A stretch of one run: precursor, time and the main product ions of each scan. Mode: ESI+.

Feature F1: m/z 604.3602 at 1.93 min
88.112:13 386.169:6 587.377:4 602.374:12 602.424:4 604.359:100

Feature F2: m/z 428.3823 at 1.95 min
59.063:30 88.114:10 146.034:4 271.152:9 309.277:33 341.203:2 410.344:5 411.309:12 411.351:10 428.382:100

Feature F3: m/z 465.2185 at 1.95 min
59.062:49 197.067:12 220.125:29 222.143:16 225.067:11 235.146:100 237.161:31 281.120:11 331.141:86 448.233:28

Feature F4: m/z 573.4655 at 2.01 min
133.088:2 179.117:1 329.205:1 372.234:5 373.237:12 374.238:9 532.163:2 556.275:1 556.430:2 573.468:100

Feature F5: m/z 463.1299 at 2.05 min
207.032:53 223.063:58 281.052:100 297.082:46 320.298:45 355.068:55 359.174:14 371.100:52 445.138:30 446.136:15

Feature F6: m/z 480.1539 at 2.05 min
207.032:40 223.063:67 266.998:17 281.051:100 297.083:50 355.072:33 371.102:39 445.120:19 463.128:49 480.151:21

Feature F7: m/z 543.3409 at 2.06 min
59.064:13 59.072:2 133.084:2 325.224:6 423.018:6 483.113:5 483.204:5 534.884:9 543.345:100

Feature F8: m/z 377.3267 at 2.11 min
133.085:16 147.020:19 151.096:11 195.123:46 217.057:13 256.966:52 261.040:14 316.977:12 321.029:33 377.322:100

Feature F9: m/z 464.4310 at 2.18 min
88.113:28 171.142:2 282.057:3 297.086:2 303.239:3 320.290:3 321.289:6 372.098:5 447.310:3 464.432:100

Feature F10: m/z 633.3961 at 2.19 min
101.109:2 102.128:19 103.089:2 103.131:4 355.281:8 531.276:2 573.392:1 573.420:2 631.430:1 633.394:100

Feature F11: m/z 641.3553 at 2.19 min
59.065:2 111.092:55 415.210:2 493.201:2 493.252:3 565.516:3 581.209:4 581.239:3 624.309:2 641.357:100

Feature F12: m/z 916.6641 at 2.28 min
386.400:100 856.390:1 856.636:2 856.675:1 875.567:2 899.522:1 916.660:18

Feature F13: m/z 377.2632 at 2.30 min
89.062:2 195.120:5 195.145:2 217.053:3 256.964:9 295.191:100 313.204:4 317.185:15 336.220:21 342.282:4

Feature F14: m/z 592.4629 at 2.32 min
59.063:15 279.154:3 295.194:97 313.189:3 449.150:6 472.294:3 534.363:6 551.434:100 575.291:4 575.338:3

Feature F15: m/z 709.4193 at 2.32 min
184.075:2 393.160:2 393.245:2 453.183:5 589.389:3 649.399:100 649.459:4 649.501:2 651.438:13 667.403:2

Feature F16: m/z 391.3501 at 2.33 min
59.062:5 71.085:2 113.134:2 121.032:3 149.023:100 167.034:14 235.160:2 279.159:8 331.145:3 391.348:12

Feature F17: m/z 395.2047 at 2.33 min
89.063:7 195.123:27 196.129:18 295.198:52 296.187:6 313.168:15 335.189:7 354.234:28 377.320:8 378.330:100

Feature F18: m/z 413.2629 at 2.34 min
59.062:28 193.090:15 295.198:100 295.225:16 301.136:80 324.324:34 353.149:20 354.227:42 377.323:36 395.288:23

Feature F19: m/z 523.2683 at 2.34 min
59.062:11 245.127:1 322.322:5 331.142:4 403.163:1 463.303:5 521.597:1 523.273:100

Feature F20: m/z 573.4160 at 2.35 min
317.197:5 453.181:42 511.194:3 513.201:4 513.225:4 513.346:3 555.360:4 555.373:4 556.232:9 573.416:100

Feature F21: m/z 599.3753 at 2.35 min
107.049:4 217.164:3 219.174:10 308.130:4 364.188:6 470.231:47 526.311:3 581.511:12 582.471:3 599.381:100

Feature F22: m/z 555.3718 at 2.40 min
122.069:20 126.035:2 301.137:1 421.189:3 434.306:29 473.311:1 497.290:3 538.195:4 553.644:1 555.372:100

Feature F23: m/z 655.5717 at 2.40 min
59.062:2 301.142:5 376.321:3 377.330:7 579.509:28 582.254:7 597.506:6 597.545:4 638.298:9 655.574:100

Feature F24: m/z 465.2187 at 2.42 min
220.126:26 223.146:18 235.149:100 237.165:25 281.108:14 299.120:9 313.135:14 331.145:100 345.215:24 347.303:15

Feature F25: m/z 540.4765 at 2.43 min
89.060:10 133.086:23 177.112:12 221.138:3 239.149:4 283.175:5 309.192:1 327.202:100 523.420:25 538.733:2

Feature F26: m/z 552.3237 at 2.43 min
88.114:15 184.072:2 309.267:4 331.129:3 331.156:2 432.261:2 476.234:8 534.450:2 535.291:11 552.322:100

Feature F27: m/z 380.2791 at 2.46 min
102.128:100 139.015:6 149.022:6 205.087:5 222.146:5 251.050:29 321.211:82 339.185:19 345.218:5 363.316:15

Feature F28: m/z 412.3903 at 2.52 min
59.062:21 376.315:19 395.337:1 412.390:100

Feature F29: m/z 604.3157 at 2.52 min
321.207:14 322.214:15 326.303:2 386.168:2 397.293:1 441.321:3 604.313:100

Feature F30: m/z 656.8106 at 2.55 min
525.178:4 527.185:8 581.243:20 582.242:9 583.247:38 637.306:58 639.312:100 640.312:14 654.330:11 656.811:25

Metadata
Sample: run type: pooled QC; method: positive mode QTOF
Title: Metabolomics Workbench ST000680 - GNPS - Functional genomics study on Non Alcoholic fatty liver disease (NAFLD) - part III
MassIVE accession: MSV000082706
